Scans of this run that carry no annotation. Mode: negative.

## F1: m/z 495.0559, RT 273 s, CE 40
167.044:48 201.072:40 202.079:94 203.087:100 249.048:27 249.079:3 331.051:10

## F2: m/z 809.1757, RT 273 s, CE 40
145.062:8 167.044:3 201.072:38 202.079:100 202.103:4 203.087:100

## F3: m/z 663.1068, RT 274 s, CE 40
53.927:3 145.062:4 167.044:13 201.030:3 201.072:43 202.079:100 203.087:99 249.048:5 331.048:4 357.076:9

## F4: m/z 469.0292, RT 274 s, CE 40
59.014:59 141.017:71 201.071:44 202.079:88 203.050:5 203.087:100 223.021:7 305.022:4

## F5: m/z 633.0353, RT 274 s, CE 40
59.014:31 141.017:50 201.072:44 202.079:97 202.103:5 203.087:100 222.937:4 223.021:8 305.024:11 386.946:3 387.027:6 449.055:3

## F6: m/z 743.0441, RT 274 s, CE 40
58.940:3 59.014:6 167.045:8 201.071:46 202.079:100 203.087:99 219.084:3 249.048:5 273.009:13 355.009:7 437.015:7 519.020:7 634.364:3

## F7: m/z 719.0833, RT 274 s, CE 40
59.014:9 141.018:7 145.062:10 167.045:6 201.072:36 202.079:95 203.087:100 249.048:8 413.052:3

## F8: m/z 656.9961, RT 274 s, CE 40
59.014:25 141.017:22 152.996:3 201.072:37 202.079:97 203.087:100 246.981:37 328.985:25 410.988:16

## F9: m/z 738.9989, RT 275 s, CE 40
59.014:13 141.017:21 201.071:36 202.079:94 203.087:100 246.981:30 328.986:15 410.987:24 726.535:3

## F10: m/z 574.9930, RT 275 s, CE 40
59.014:17 141.017:20 201.072:41 202.079:97 202.979:3 203.087:100 246.981:34 328.986:35 410.986:4

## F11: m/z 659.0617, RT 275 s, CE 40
59.014:4 86.914:3 141.018:4 167.044:18 201.072:39 202.079:86 202.978:4 203.087:100 249.048:9 331.050:7 413.055:3

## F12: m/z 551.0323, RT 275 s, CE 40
59.014:41 94.024:3 141.005:6 141.017:43 201.072:45 202.079:99 203.087:100 223.021:11 305.023:7

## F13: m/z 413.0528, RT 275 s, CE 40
59.014:5 150.017:6 167.044:40 201.071:42 202.079:93 203.052:3 203.087:100 249.047:27 331.053:4

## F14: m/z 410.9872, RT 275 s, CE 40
59.014:19 141.017:19 145.145:3 201.072:45 202.079:90 203.087:100 246.982:27 328.986:7

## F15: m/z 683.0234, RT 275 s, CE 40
167.044:5 201.071:49 202.079:92 203.087:100 273.008:9 355.013:5 437.015:6 518.906:3

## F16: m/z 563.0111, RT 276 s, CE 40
59.014:19 78.959:4 141.017:16 152.996:55 201.072:40 202.079:90 203.051:3 203.087:100 235.001:23 317.002:4

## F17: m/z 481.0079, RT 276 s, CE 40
59.014:38 78.959:7 141.017:19 152.996:94 174.978:3 201.071:43 202.079:93 202.979:3 203.087:100 234.976:8 235.002:29

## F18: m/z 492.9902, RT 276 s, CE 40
59.014:12 141.017:4 152.996:12 201.071:41 202.079:94 203.087:100 246.982:7 328.983:7

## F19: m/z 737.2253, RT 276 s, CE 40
51.934:3 59.014:88 78.959:4 141.017:100 152.996:7 201.071:40 202.079:94 203.087:91 223.021:12 242.081:9 384.993:3 565.913:3

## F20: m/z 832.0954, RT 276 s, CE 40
59.014:8 78.959:7 115.993:3 141.017:9 152.996:23 201.071:44 202.079:95 203.087:100 235.001:4 242.080:4 246.982:12 286.876:4 328.985:7

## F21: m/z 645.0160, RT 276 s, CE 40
59.014:11 141.017:5 152.996:30 201.071:44 202.079:81 203.051:4 203.087:100 234.999:10 317.003:4

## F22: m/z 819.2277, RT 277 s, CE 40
59.014:64 141.017:81 152.996:8 184.906:3 201.071:43 202.079:100 202.103:5 203.087:97 223.021:10 242.081:5 305.023:7 749.204:3

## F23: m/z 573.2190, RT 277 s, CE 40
59.014:9 78.959:8 95.021:3 152.996:6 168.044:6 201.072:43 202.058:4 202.079:88 203.087:100 242.081:39 316.119:4

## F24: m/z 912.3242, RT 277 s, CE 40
59.014:79 78.959:7 141.017:100 152.997:6 168.044:5 201.072:39 202.056:6 202.079:86 203.087:95 242.080:20 316.115:6 324.080:4 398.118:4 669.090:3

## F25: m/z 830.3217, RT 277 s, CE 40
59.014:23 78.959:22 152.996:13 168.043:19 201.071:27 202.079:77 203.087:74 242.080:100 316.118:20

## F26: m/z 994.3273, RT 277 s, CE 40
59.014:53 78.959:5 141.017:69 152.996:7 168.043:4 201.071:39 202.079:96 203.087:100 223.020:10 242.081:12 607.124:4 765.655:3

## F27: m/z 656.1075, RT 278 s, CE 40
59.014:12 78.960:7 141.017:8 152.996:67 201.072:36 202.079:83 203.087:100 234.999:32 317.006:3

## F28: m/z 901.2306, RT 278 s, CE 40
59.014:21 141.017:28 201.071:36 202.079:100 202.979:3 203.087:97 223.019:6 305.024:5

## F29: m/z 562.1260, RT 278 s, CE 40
59.014:15 141.017:19 201.071:36 202.056:4 202.079:100 203.087:100 400.238:3

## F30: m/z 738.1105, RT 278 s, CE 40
59.014:22 78.959:5 141.017:28 152.996:41 201.071:40 202.079:100 203.087:90 223.023:4 234.999:15 317.002:4 399.006:3

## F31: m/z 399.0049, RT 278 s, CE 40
59.014:22 78.959:8 141.018:8 152.996:57 201.071:46 202.079:100 203.087:97 234.999:12

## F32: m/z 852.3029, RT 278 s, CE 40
78.959:5 171.007:3 201.072:39 202.079:95 203.087:100

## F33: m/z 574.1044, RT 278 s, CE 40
78.959:5 152.996:26 201.071:41 202.079:100 203.087:96 219.082:3 235.001:7

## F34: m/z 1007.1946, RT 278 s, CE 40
152.995:4 174.978:4 201.071:40 202.079:89 203.087:100 246.979:5 455.945:3 607.179:4 855.542:4

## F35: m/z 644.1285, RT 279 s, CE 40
59.014:10 141.017:9 201.071:53 202.079:98 203.087:100

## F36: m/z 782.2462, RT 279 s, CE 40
59.014:4 104.035:30 186.039:18 201.072:32 202.079:100 202.979:3 203.087:94

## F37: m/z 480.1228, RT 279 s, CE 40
59.014:12 129.028:3 141.017:8 163.119:3 201.072:37 202.079:100 203.087:88 347.968:3

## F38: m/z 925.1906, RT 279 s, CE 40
82.996:3 201.071:34 202.079:100 203.087:90 348.419:3 348.890:3 894.338:3

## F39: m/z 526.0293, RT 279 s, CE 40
78.958:3 104.035:21 152.996:31 186.039:7 201.072:44 202.079:95 203.052:3 203.087:100 235.000:3 280.021:10

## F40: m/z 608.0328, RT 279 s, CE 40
104.036:14 152.996:13 186.040:5 201.071:38 202.079:91 203.086:100 235.000:3 280.019:4 285.019:3 353.090:3

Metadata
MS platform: Thermo Orbitrap Exploris 120
Sample: run type: pooled QC; material: Colon; chromatography: HILIC; Atlantis Premier BEH Z-HILIC Column (2.1 × 100 mm, 1.7 μm)
Data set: Metabolic Flux Analysis of Glycolysis and the Pentose Phosphate Pathway Using U-¹³C-Glucose Stable Isotope Tracing in WT type and TIGAR-knockout HIEC-6 cells
Repository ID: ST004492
